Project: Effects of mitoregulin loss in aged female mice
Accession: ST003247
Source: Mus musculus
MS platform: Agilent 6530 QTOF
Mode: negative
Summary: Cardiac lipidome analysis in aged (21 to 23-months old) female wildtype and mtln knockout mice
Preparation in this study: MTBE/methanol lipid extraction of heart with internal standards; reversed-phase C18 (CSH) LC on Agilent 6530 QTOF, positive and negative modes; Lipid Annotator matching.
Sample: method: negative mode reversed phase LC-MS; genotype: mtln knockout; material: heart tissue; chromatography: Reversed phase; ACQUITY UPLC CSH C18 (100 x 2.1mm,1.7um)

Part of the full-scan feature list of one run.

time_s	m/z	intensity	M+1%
443	1530.1	9.9e2	105
443	1554.1	9.7e2	106
443	1462.0	1.2e3	81
444	746.5	8.3e5	49
444	1494.0	2.9e4	102
444	1538.1	1.3e3	103
446	840.6	8.4e3	48
447	776.5	3.2e4	41
447	1488.0	7.0e2	89
448	1520.0	7.7e3	103
448	740.5	1.7e4	38
449	866.6	1.5e3	51
449	1515.1	7.2e2	47
450	772.5	4.7e5	49
450	1546.1	7.1e3	105
451	1207.8	7.1e2	73
451	812.6	3.9e3	48
452	786.6	5.4e3	46
452	761.5	3.2e3	-
452	719.3	9.5e2	63
453	838.6	7.8e3	44
453	816.6	5.0e3	44
453	1175.8	2.6e3	91
453	848.6	1.5e3	57
453	491.4	7.1e2	36
454	1606.1	1.8e3	101
455	764.5	1.6e4	42
455	709.6	1.0e3	54
456	818.6	1.1e3	-
456	868.6	6.9e2	-
457	878.6	1.2e6	57
457	952.6	1.2e3	60
457	799.5	1.1e3	-
458	798.5	1.2e3	-
458	946.6	8.1e2	-
459	1609.2	1.3e3	99
460	722.5	8.6e4	38
460	775.6	1.8e4	40
460	904.6	2.5e3	63
460	1556.1	1.6e3	100
460	1612.2	6.1e3	106
462	778.6	1.7e5	40
462	752.5	3.4e3	44
462	1582.1	1.5e3	101
462	1512.1	9.0e2	89
462	767.5	8.3e2	50
463	748.5	1.2e5	41
463	814.6	6.2e2	-
463	1482.1	7.8e2	93
465	1638.2	2.8e3	91
465	1538.1	1.5e3	92
465	1508.1	7.9e2	77
467	804.6	4.1e5	45
467	774.5	3.5e4	-
467	801.6	1.2e4	43
467	1564.1	4.9e3	93
467	872.6	7.7e2	53
468	818.6	1.8e3	58
468	698.5	1.7e4	39
468	751.5	3.2e3	-
468	728.5	8.8e2	57
469	760.5	2.0e4	48
470	1614.2	4.7e3	99
470	1688.2	7.2e2	96
470	922.6	6.5e2	68
471	854.6	5.8e5	51
471	1664.2	8.8e3	101
472	793.5	1.6e4	-
472	1550.1	1.6e3	102
473	443.2	1.8e3	46
473	1690.2	1.2e3	95
473	1600.1	2.6e4	106
475	880.6	4.5e4	45
475	790.5	1.4e6	52
475	1582.1	7.4e4	102
475	582.5	5.9e3	37
475	1626.1	3.8e3	99
475	859.5	5.7e2	-
476	1624.1	6.2e2	96
477	816.6	5.0e3	55
477	725.5	1.3e3	-
478	775.5	1.2e4	50
478	1576.1	5.9e3	102
479	690.5	1.1e3	-
479	1641.2	8.4e2	62
479	936.6	5.6e2	58
480	862.6	6.7e3	51
480	830.6	3.3e5	47
480	748.5	7.9e3	46
480	838.6	6.4e2	49
481	1616.2	2.7e3	111
482	898.6	7.5e2	50
482	716.5	1.0e4	38
483	608.5	5.2e3	42
484	892.6	1.7e4	50
484	689.5	1.1e3	-
485	1552.1	1.6e3	103
485	736.5	1.3e3	45
486	789.6	4.5e3	-
486	1558.1	1.0e3	96
487	766.5	5.4e5	46
487	1534.1	1.0e4	97
487	762.5	3.6e3	43
487	834.6	1.3e3	49
488	691.3	1.4e4	50
488	1560.1	1.4e3	80
489	792.6	3.5e4	41
489	864.6	2.2e3	56
490	585.3	1.1e3	50
490	906.6	2.3e3	57
490	1602.1	6.4e2	83
491	581.5	8.7e4	32
492	788.6	4.7e3	-
492	880.6	3.5e4	45
492	818.6	3.7e3	46
492	649.5	2.2e3	41
492	1303.1	1.0e3	106
493	571.5	6.4e3	33
493	689.5	3.1e3	44
493	573.5	2.0e3	37
494	663.4	1.0e5	31
494	856.6	2.5e4	43
494	598.5	2.0e4	32
494	1279.1	9.7e2	79
495	126.9	6.2e3	-
495	1311.1	3.7e3	93
495	815.6	2.1e3	53
495	764.6	2.6e3	42
495	838.6	1.3e3	51
495	1542.1	6.0e2	115
495	1213.6	5.8e2	77
496	742.5	6.1e4	38
496	1518.1	2.5e3	98
496	1586.1	9.6e2	79
496	1610.1	6.9e2	94
497	902.5	8.7e2	49
497	774.5	6.5e5	48
497	1550.1	1.2e4	105
497	750.5	6.9e3	44
497	780.6	2.0e3	47
498	800.6	6.3e3	51
498	842.5	1.4e3	49
498	1580.1	9.3e2	90
499	804.6	1.7e4	45
499	868.6	5.2e3	53
500	894.6	8.6e2	55
502	596.5	1.6e3	38
502	678.4	8.9e2	43
503	814.6	6.3e2	-
504	840.6	1.2e3	49
504	628.6	7.8e2	-
504	710.5	7.0e2	-
505	674.5	7.8e2	52
506	844.6	3.0e3	47
507	792.6	5.7e4	41
509	768.6	7.3e3	46
509	882.6	7.2e3	51
509	700.5	8.3e3	40
509	906.6	5.4e3	53
510	622.5	1.2e3	48
512	750.5	8.5e4	40
512	1509.2	5.9e2	97
513	803.6	1.0e5	41
513	780.6	4.8e3	44
514	301.2	6.2e4	21
514	776.6	5.8e4	41
514	347.2	1.9e4	23
514	806.6	4.3e4	39
514	702.5	9.9e2	-
514	871.6	6.1e2	-
515	765.4	5.9e2	-
517	766.5	2.3e3	-
517	894.6	6.1e2	69
519	790.5	9.2e3	47
519	832.6	2.0e5	45
519	855.7	1.3e4	46
519	753.6	1.4e3	30
519	1620.2	1.3e3	96
519	900.6	9.9e2	54
520	779.6	2.3e3	-
520	756.6	8.7e2	48
521	726.5	2.7e4	38
522	829.6	1.8e4	47
522	595.5	6.1e2	-
522	788.6	4.4e3	45
523	794.6	7.0e3	47
524	818.6	4.4e3	50
524	882.6	1.6e3	53
525	908.6	6.1e2	63
527	858.6	8.1e3	50
528	729.6	7.4e2	-
529	719.5	1.4e3	36
529	600.5	2.4e3	45
530	610.5	3.0e4	33
530	627.5	2.6e3	45
530	602.5	9.5e2	38
531	692.4	1.1e4	36
531	678.5	7.6e2	43
534	800.6	9.4e2	55
535	744.6	1.8e4	42
